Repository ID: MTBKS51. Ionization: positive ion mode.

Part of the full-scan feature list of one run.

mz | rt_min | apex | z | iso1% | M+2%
424.357 | 17.14 | 1.4e2 | - | - | -
657.535 | 17.14 | 1.2e2 | - | - | -
481.418 | 17.14 | 1.2e2 | - | - | -
553.517 | 17.14 | 1.1e2 | - | - | -
335.272 | 17.14 | 1.1e2 | - | - | -
379.296 | 17.14 | 1.1e2 | - | - | -
380.318 | 17.14 | 1.0e2 | - | - | -
690.650 | 17.14 | 9.9e1 | - | - | -
497.459 | 17.14 | 8.4e1 | - | - | -
429.309 | 17.14 | 7.7e1 | - | - | -
754.624 | 17.14 | 7.0e1 | - | - | -
716.670 | 17.14 | 5.6e1 | - | - | -
541.527 | 17.14 | 5.5e1 | - | - | -
426.382 | 17.14 | 5.4e1 | - | - | -
653.657 | 17.14 | 4.1e1 | - | - | -
678.635 | 17.15 | 1.3e2 | - | - | -
366.311 | 17.15 | 1.2e2 | - | - | -
273.162 | 17.15 | 1.1e2 | - | - | -
740.608 | 17.15 | 8.6e1 | - | - | -
501.383 | 17.15 | 8.3e1 | - | - | -
412.369 | 17.15 | 4.9e1 | - | - | -
528.532 | 17.15 | 4.3e1 | - | - | -
544.455 | 17.16 | 1.1e2 | - | - | -
619.567 | 17.16 | 1.1e2 | - | - | -
490.416 | 17.16 | 1.0e2 | - | - | -
489.329 | 17.16 | 1.0e2 | - | - | -
624.506 | 17.16 | 8.1e1 | - | - | -
429.300 | 17.16 | 7.8e1 | - | - | -
470.455 | 17.16 | 5.5e1 | - | - | -
639.631 | 17.16 | 5.4e1 | - | - | -
291.248 | 17.16 | 5.3e1 | - | - | -
612.168 | 17.16 | 4.3e1 | - | - | -
551.509 | 17.17 | 1.5e2 | - | - | -
644.583 | 17.17 | 1.3e2 | - | - | -
616.452 | 17.17 | 1.2e2 | - | - | -
557.440 | 17.17 | 1.2e2 | - | - | -
394.327 | 17.17 | 8.6e1 | - | - | -
704.659 | 17.17 | 8.4e1 | - | - | -
697.581 | 17.17 | 7.4e1 | - | - | -
696.618 | 17.17 | 7.4e1 | - | - | -
554.420 | 17.17 | 7.3e1 | - | - | -
452.388 | 17.17 | 1.3e2 | - | - | -
674.617 | 17.17 | 1.2e2 | - | - | -
712.599 | 17.17 | 1.1e2 | - | - | -
599.487 | 17.17 | 1.1e2 | - | - | -
899.712 | 17.17 | 5.6e1 | - | - | -
623.492 | 17.17 | 5.3e1 | - | - | -
434.355 | 17.17 | 5.3e1 | - | - | -
577.370 | 17.17 | 5.2e1 | - | - | -
382.321 | 17.17 | 4.1e1 | - | - | -
531.418 | 17.18 | 1.4e2 | - | - | -
503.397 | 17.18 | 1.2e2 | - | - | -
747.511 | 17.18 | 1.1e2 | - | - | -
731.478 | 17.18 | 1.1e2 | - | - | -
627.520 | 17.18 | 1.1e2 | - | - | -
668.577 | 17.18 | 1.1e2 | - | - | -
672.614 | 17.18 | 9.3e1 | - | - | -
488.389 | 17.18 | 8.0e1 | - | - | -
736.519 | 17.18 | 6.6e1 | - | - | -
772.567 | 17.18 | 5.0e1 | - | - | -
664.633 | 17.19 | 1.3e2 | - | - | -
505.424 | 17.19 | 1.2e2 | - | - | -
680.463 | 17.19 | 1.2e2 | - | - | -
477.397 | 17.19 | 1.1e2 | - | - | -
273.164 | 17.19 | 1.0e2 | - | - | -
380.312 | 17.19 | 9.2e1 | - | - | -
423.345 | 17.19 | 7.9e1 | - | - | -
716.666 | 17.19 | 7.9e1 | - | - | -
688.648 | 17.19 | 7.7e1 | - | - | -
625.503 | 17.19 | 6.8e1 | - | - | -
215.121 | 17.19 | 4.2e1 | - | - | -
539.502 | 17.20 | 1.3e2 | - | - | -
553.519 | 17.20 | 1.1e2 | - | - | -
415.291 | 17.20 | 1.1e2 | - | - | -
623.602 | 17.20 | 9.7e1 | - | - | -
453.394 | 17.20 | 8.8e1 | - | - | -
685.414 | 17.20 | 8.2e1 | - | - | -
435.357 | 17.20 | 6.8e1 | - | - | -
626.541 | 17.21 | 1.4e2 | - | - | -
595.566 | 17.21 | 1.2e2 | - | - | -
493.428 | 17.21 | 1.1e2 | - | - | -
701.567 | 17.21 | 9.6e1 | - | - | -
649.597 | 17.21 | 9.4e1 | - | - | -
540.421 | 17.21 | 8.6e1 | - | - | -
652.534 | 17.21 | 7.4e1 | - | - | -
793.564 | 17.21 | 6.0e1 | - | - | -
570.583 | 17.21 | 5.7e1 | - | - | -
403.290 | 17.21 | 5.7e1 | - | - | -
581.553 | 17.22 | 1.2e2 | - | - | -
567.542 | 17.22 | 1.1e2 | - | - | -
481.424 | 17.22 | 1.0e2 | - | - | -
408.346 | 17.22 | 9.3e1 | - | - | -
655.536 | 17.22 | 8.5e1 | - | - | -
597.590 | 17.22 | 8.0e1 | - | - | -
447.345 | 17.22 | 7.7e1 | - | - | -
609.472 | 17.22 | 5.9e1 | - | - | -
472.364 | 17.22 | 4.9e1 | - | - | -
554.538 | 17.23 | 1.5e2 | - | - | -
492.430 | 17.23 | 1.4e2 | - | - | -
676.633 | 17.23 | 1.3e2 | - | - | -
589.518 | 17.23 | 1.3e2 | - | - | -
624.610 | 17.23 | 1.2e2 | - | - | -
495.440 | 17.23 | 1.1e2 | - | - | -
641.526 | 17.23 | 9.9e1 | - | - | -
726.612 | 17.23 | 9.5e1 | - | - | -
462.379 | 17.23 | 8.6e1 | - | - | -
740.619 | 17.23 | 7.9e1 | - | - | -
651.639 | 17.23 | 7.3e1 | - | - | -
719.536 | 17.23 | 6.1e1 | - | - | -
368.301 | 17.23 | 6.0e1 | - | - | -
377.305 | 17.23 | 5.4e1 | - | - | -
728.675 | 17.23 | 5.0e1 | - | - | -
547.361 | 17.23 | 4.6e1 | - | - | -
531.434 | 17.23 | 1.4e2 | - | - | -
518.443 | 17.23 | 1.4e2 | - | - | -
587.487 | 17.23 | 1.2e2 | - | - | -
463.382 | 17.23 | 1.1e2 | - | - | -
423.338 | 17.23 | 1.1e2 | - | - | -
475.377 | 17.23 | 9.9e1 | - | - | -
515.412 | 17.23 | 8.8e1 | - | - | -
436.374 | 17.23 | 7.8e1 | - | - | -
702.653 | 17.23 | 7.4e1 | 1 | 64 | -
542.534 | 17.23 | 4.7e1 | - | - | -
459.335 | 17.24 | 1.1e2 | - | - | -
539.508 | 17.24 | 1.1e2 | - | - | -
467.403 | 17.24 | 9.5e1 | - | - | -
393.307 | 17.24 | 8.9e1 | - | - | -
790.560 | 17.24 | 6.3e1 | - | - | -
367.304 | 17.24 | 6.0e1 | - | - | -
349.284 | 17.24 | 4.3e1 | - | - | -
670.579 | 17.25 | 1.2e2 | - | - | -
477.398 | 17.25 | 1.1e2 | - | - | -
627.508 | 17.25 | 1.1e2 | - | - | -
583.453 | 17.25 | 9.1e1 | - | - | -
502.408 | 17.25 | 8.6e1 | - | - | -
394.324 | 17.25 | 7.5e1 | - | - | -
541.432 | 17.25 | 7.5e1 | - | - | -
611.606 | 17.25 | 7.1e1 | - | - | -
582.465 | 17.25 | 6.8e1 | - | - | -
707.482 | 17.25 | 6.2e1 | - | - | -
666.669 | 17.25 | 5.9e1 | - | - | -
505.321 | 17.25 | 4.2e1 | - | - | -
549.489 | 17.26 | 1.4e2 | - | - | -
507.435 | 17.26 | 1.3e2 | - | - | -
499.384 | 17.26 | 9.8e1 | - | - | -
555.550 | 17.26 | 6.3e1 | - | - | -
541.528 | 17.26 | 6.2e1 | - | - | -
790.588 | 17.26 | 6.2e1 | - | - | -
456.433 | 17.26 | 5.8e1 | - | - | -
406.322 | 17.26 | 4.9e1 | - | - | -
810.671 | 17.26 | 4.7e1 | - | - | -
842.650 | 17.26 | 4.1e1 | - | - | -
605.545 | 17.27 | 1.4e2 | - | - | -
535.476 | 17.27 | 1.3e2 | - | - | -
746.529 | 17.27 | 7.9e1 | - | - | -
659.494 | 17.27 | 7.8e1 | - | - | -
597.472 | 17.27 | 7.7e1 | - | - | -
417.297 | 17.27 | 7.6e1 | - | - | -
425.368 | 17.27 | 7.2e1 | - | - | -
702.665 | 17.27 | 6.9e1 | - | - | -
460.359 | 17.27 | 6.8e1 | - | - | -
898.729 | 17.27 | 6.7e1 | - | - | -
457.333 | 17.27 | 6.0e1 | - | - | -
660.471 | 17.27 | 5.5e1 | - | - | -
626.527 | 17.28 | 1.2e2 | - | - | -
513.399 | 17.28 | 1.1e2 | - | - | -
559.465 | 17.28 | 1.1e2 | - | - | -
354.279 | 17.28 | 6.5e1 | - | - | -
322.285 | 17.28 | 5.3e1 | - | - | -
744.683 | 17.28 | 4.5e1 | - | - | -
642.542 | 17.28 | 1.4e2 | - | - | -
561.491 | 17.28 | 1.2e2 | - | - | -
652.629 | 17.28 | 1.2e2 | - | - | -
658.592 | 17.28 | 1.1e2 | - | - | -
679.650 | 17.28 | 6.4e1 | - | - | -
392.303 | 17.28 | 4.9e1 | - | - | -
540.520 | 17.29 | 1.5e2 | - | - | -
466.405 | 17.29 | 1.2e2 | - | - | -
623.595 | 17.29 | 9.7e1 | - | - | -
462.386 | 17.29 | 8.8e1 | - | - | -
215.122 | 17.29 | 5.7e1 | - | - | -
416.299 | 17.29 | 3.9e1 | - | - | -
662.622 | 17.30 | 1.5e2 | - | - | -
507.442 | 17.30 | 1.3e2 | - | - | -
519.434 | 17.30 | 1.3e2 | - | - | -
517.423 | 17.30 | 1.3e2 | - | - | -
676.643 | 17.30 | 1.1e2 | 1 | 63 | -
443.321 | 17.30 | 1.0e2 | - | - | -
692.678 | 17.30 | 6.8e1 | - | - | -
182.187 | 17.30 | 4.9e1 | - | - | -
699.568 | 17.31 | 1.4e2 | - | - | -
633.568 | 17.31 | 1.2e2 | - | - | -
575.511 | 17.31 | 1.1e2 | - | - | -
463.383 | 17.31 | 1.1e2 | - | - | -
569.447 | 17.31 | 9.9e1 | - | - | -
489.400 | 17.31 | 9.2e1 | - | - | -
700.639 | 17.31 | 8.2e1 | - | - | -
446.327 | 17.31 | 7.5e1 | - | - | -
514.413 | 17.31 | 7.3e1 | - | - | -
644.473 | 17.31 | 7.0e1 | - | - | -
146.981 | 17.31 | 6.3e1 | - | - | -
689.635 | 17.31 | 6.0e1 | - | - | -
704.505 | 17.31 | 5.7e1 | - | - | -
732.700 | 17.31 | 5.3e1 | - | - | -
511.382 | 17.31 | 5.2e1 | - | - | -
734.706 | 17.31 | 4.3e1 | - | - | -
992.725 | 17.31 | 3.9e1 | - | - | -
700.539 | 17.32 | 1.3e2 | - | - | -
584.478 | 17.32 | 1.3e2 | - | - | -
672.605 | 17.32 | 1.2e2 | - | - | -
589.512 | 17.32 | 1.1e2 | - | - | -
417.302 | 17.32 | 7.6e1 | - | - | -
721.558 | 17.32 | 7.0e1 | - | - | -
383.323 | 17.32 | 6.6e1 | - | - | -
533.344 | 17.32 | 5.8e1 | - | - | -
434.361 | 17.32 | 5.4e1 | - | - | -
786.615 | 17.32 | 4.6e1 | - | - | -
195.121 | 17.32 | 4.1e1 | - | - | -
697.586 | 17.33 | 7.8e1 | - | - | -
765.533 | 17.33 | 7.6e1 | - | - | -
421.338 | 17.33 | 7.3e1 | - | - | -
402.279 | 17.33 | 5.4e1 | - | - | -
642.550 | 17.34 | 1.4e2 | - | - | -
544.452 | 17.34 | 1.2e2 | - | - | -
726.612 | 17.34 | 8.9e1 | - | - | -
683.567 | 17.34 | 6.9e1 | - | - | -
470.444 | 17.34 | 6.4e1 | - | - | -
583.578 | 17.34 | 6.4e1 | - | - | -
768.642 | 17.34 | 6.1e1 | - | - | -
998.230 | 17.34 | 4.5e1 | - | - | -
557.447 | 17.34 | 1.3e2 | - | - | -
645.578 | 17.34 | 1.1e2 | - | - | -
638.631 | 17.34 | 1.0e2 | 1 | 49 | -
712.602 | 17.34 | 9.7e1 | - | - | -
476.392 | 17.34 | 8.9e1 | - | - | -
686.622 | 17.34 | 8.6e1 | - | - | -
659.594 | 17.34 | 8.5e1 | - | - | -
420.330 | 17.34 | 8.0e1 | - | - | -
471.353 | 17.34 | 6.9e1 | - | - | -
953.651 | 17.34 | 6.6e1 | - | - | -
444.331 | 17.34 | 4.6e1 | - | - | -
999.246 | 17.34 | 4.5e1 | 1 | 99 | -
537.484 | 17.35 | 1.5e2 | - | - | -
587.478 | 17.35 | 1.4e2 | - | - | -
688.527 | 17.35 | 1.3e2 | - | - | -
619.561 | 17.35 | 1.2e2 | - | - | -
535.476 | 17.35 | 1.2e2 | - | - | -
531.434 | 17.35 | 1.1e2 | - | - | -
467.411 | 17.35 | 9.9e1 | - | - | -
663.619 | 17.35 | 9.8e1 | - | - | -
450.386 | 17.35 | 9.7e1 | - | - | -
417.307 | 17.35 | 8.4e1 | - | - | -
612.151 | 17.35 | 8.4e1 | - | - | -
669.543 | 17.35 | 8.4e1 | - | - | -
399.308 | 17.35 | 6.0e1 | - | - | -
691.657 | 17.35 | 5.1e1 | - | - | -
349.280 | 17.35 | 4.7e1 | - | - | -
546.476 | 17.36 | 1.5e2 | - | - | -
904.659 | 17.36 | 1.3e2 | 1 | 58 | -
479.409 | 17.36 | 1.2e2 | - | - | -
619.568 | 17.36 | 1.1e2 | - | - | -
516.427 | 17.36 | 1.0e2 | - | - | -
408.347 | 17.36 | 9.5e1 | - | - | -
909.611 | 17.36 | 8.9e1 | - | - | -
498.480 | 17.36 | 8.1e1 | - | - | -
436.374 | 17.36 | 7.3e1 | - | - | -
717.538 | 17.36 | 6.8e1 | - | - | -
918.676 | 17.36 | 6.8e1 | - | - | -
381.311 | 17.36 | 6.5e1 | - | - | -
707.469 | 17.36 | 6.0e1 | - | - | -
513.499 | 17.36 | 6.0e1 | - | - | -
723.591 | 17.36 | 5.4e1 | - | - | -
613.144 | 17.36 | 4.7e1 | - | - | -
532.459 | 17.37 | 1.5e2 | - | - | -
670.575 | 17.37 | 1.4e2 | - | - | -
658.486 | 17.37 | 1.4e2 | - | - | -
533.452 | 17.37 | 1.2e2 | - | - | -
688.512 | 17.37 | 1.1e2 | 1 | 68 | -
490.418 | 17.37 | 1.1e2 | - | - | -
668.560 | 17.37 | 1.0e2 | - | - | -
453.395 | 17.37 | 1.0e2 | - | - | -
747.542 | 17.37 | 6.9e1 | - | - | -
486.373 | 17.37 | 6.4e1 | - | - | -
434.354 | 17.37 | 5.6e1 | - | - | -
788.575 | 17.37 | 5.3e1 | - | - | -
906.681 | 17.37 | 5.1e1 | - | - | -
732.681 | 17.37 | 5.0e1 | - | - | -
531.413 | 17.38 | 1.4e2 | - | - | -
407.323 | 17.38 | 1.0e2 | - | - | -
447.349 | 17.38 | 8.7e1 | - | - | -
501.397 | 17.38 | 8.7e1 | - | - | -
425.358 | 17.38 | 8.6e1 | - | - | -
515.413 | 17.38 | 8.6e1 | - | - | -
716.525 | 17.38 | 6.6e1 | - | - | -
637.509 | 17.38 | 5.8e1 | - | - | -
790.558 | 17.38 | 5.6e1 | - | - | -
570.571 | 17.38 | 4.9e1 | - | - | -
591.527 | 17.39 | 1.4e2 | - | - | -
589.521 | 17.39 | 1.0e2 | - | - | -
865.595 | 17.39 | 1.0e2 | - | - | -
511.475 | 17.39 | 9.9e1 | - | - | -
477.394 | 17.39 | 9.8e1 | - | - | -
702.658 | 17.39 | 6.7e1 | - | - | -
610.169 | 17.39 | 6.4e1 | - | - | -
631.464 | 17.39 | 4.9e1 | - | - | -
367.312 | 17.39 | 4.6e1 | - | - | -
472.362 | 17.39 | 4.3e1 | - | - | -
860.634 | 17.39 | 1.5e2 | 1 | 62 | 48
640.551 | 17.39 | 1.4e2 | - | - | -
647.584 | 17.39 | 1.1e2 | - | - | -
746.549 | 17.39 | 9.8e1 | - | - | -
661.605 | 17.39 | 8.6e1 | - | - | -
371.272 | 17.39 | 8.1e1 | - | - | -
718.683 | 17.39 | 6.5e1 | - | - | -
881.582 | 17.39 | 5.9e1 | - | - | -
706.690 | 17.39 | 5.8e1 | - | - | -
433.335 | 17.39 | 5.8e1 | - | - | -
707.482 | 17.39 | 5.3e1 | - | - | -
229.137 | 17.39 | 4.3e1 | - | - | -
644.575 | 17.40 | 1.4e2 | - | - | -
565.521 | 17.40 | 1.3e2 | - | - | -
674.623 | 17.40 | 1.2e2 | 1 | 68 | -
821.565 | 17.40 | 1.2e2 | - | - | -
746.537 | 17.40 | 1.0e2 | - | - | -
696.586 | 17.40 | 9.4e1 | - | - | -
516.422 | 17.40 | 9.1e1 | - | - | -
437.371 | 17.40 | 8.5e1 | - | - | -
354.283 | 17.40 | 6.0e1 | - | - | -
817.605 | 17.41 | 1.0e2 | - | - | -
515.403 | 17.41 | 8.8e1 | - | - | -
443.318 | 17.41 | 8.1e1 | - | - | -
595.466 | 17.41 | 7.7e1 | - | - | -
764.516 | 17.41 | 7.6e1 | - | - | -
644.466 | 17.41 | 7.5e1 | - | - | -
691.500 | 17.41 | 7.0e1 | - | - | -
830.625 | 17.41 | 5.9e1 | - | - | -
725.607 | 17.41 | 5.0e1 | - | - | -
322.291 | 17.41 | 4.7e1 | - | - | -
626.550 | 17.42 | 1.3e2 | - | - | -
487.370 | 17.42 | 1.3e2 | - | - | -
512.403 | 17.42 | 1.2e2 | - | - | -
655.533 | 17.42 | 8.8e1 | - | - | -
651.631 | 17.42 | 7.8e1 | - | - | -
786.601 | 17.42 | 7.5e1 | - | - | -
789.602 | 17.42 | 4.8e1 | - | - | -
796.676 | 17.42 | 4.4e1 | - | - | -
536.153 | 17.42 | 4.3e1 | - | - | -
563.506 | 17.43 | 1.4e2 | - | - | -
593.551 | 17.43 | 1.4e2 | - | - | -
688.633 | 17.43 | 9.8e1 | 1 | 56 | -
405.310 | 17.43 | 8.4e1 | - | - | -
750.510 | 17.43 | 6.0e1 | - | - | -
759.582 | 17.43 | 4.1e1 | - | - | -
495.440 | 17.44 | 1.2e2 | - | - | -
467.410 | 17.44 | 9.6e1 | - | - | -
429.306 | 17.44 | 9.4e1 | - | - | -
338.335 | 17.44 | 9.2e1 | - | - | -
668.581 | 17.44 | 9.1e1 | - | - | -
559.473 | 17.44 | 8.6e1 | - | - | -
541.424 | 17.44 | 8.6e1 | - | - | -
420.328 | 17.44 | 7.4e1 | - | - | -
408.351 | 17.44 | 7.0e1 | - | - | -
667.554 | 17.44 | 6.8e1 | - | - | -
597.594 | 17.44 | 6.3e1 | - | - | -
787.605 | 17.44 | 6.2e1 | - | - | -
793.522 | 17.44 | 5.6e1 | - | - | -
751.489 | 17.44 | 5.4e1 | - | - | -
625.620 | 17.44 | 5.4e1 | - | - | -
703.671 | 17.44 | 4.4e1 | - | - | -
748.537 | 17.44 | 4.0e1 | - | - | -
493.426 | 17.45 | 1.2e2 | - | - | -
678.648 | 17.45 | 1.1e2 | - | - | -
777.536 | 17.45 | 1.1e2 | - | - | -
498.489 | 17.45 | 7.9e1 | - | - | -
541.535 | 17.45 | 5.8e1 | - | - | -
442.414 | 17.45 | 4.5e1 | - | - | -
556.559 | 17.45 | 4.5e1 | - | - | -
537.492 | 17.45 | 1.4e2 | - | - | -
698.577 | 17.45 | 1.3e2 | - | - | -
595.572 | 17.45 | 1.2e2 | - | - | -
733.516 | 17.45 | 1.1e2 | - | - | -
526.517 | 17.45 | 1.1e2 | - | - | -
740.622 | 17.45 | 8.7e1 | - | - | -
502.403 | 17.45 | 8.3e1 | - | - | -
395.322 | 17.45 | 7.7e1 | - | - | -
409.340 | 17.45 | 7.3e1 | - | - | -
394.332 | 17.45 | 7.2e1 | - | - | -
786.611 | 17.45 | 6.8e1 | - | - | -
833.210 | 17.45 | 6.6e1 | - | - | -
533.455 | 17.46 | 1.4e2 | - | - | -
676.627 | 17.46 | 1.2e2 | - | - | -
633.584 | 17.46 | 1.1e2 | - | - | -
647.591 | 17.46 | 1.0e2 | - | - | -
652.648 | 17.46 | 9.9e1 | - | - | -
663.627 | 17.46 | 8.1e1 | - | - | -
456.429 | 17.46 | 6.6e1 | - | - | -
834.206 | 17.46 | 6.3e1 | - | - | -
472.366 | 17.46 | 5.2e1 | - | - | -
484.476 | 17.46 | 5.1e1 | - | - | -
402.284 | 17.46 | 4.6e1 | - | - | -
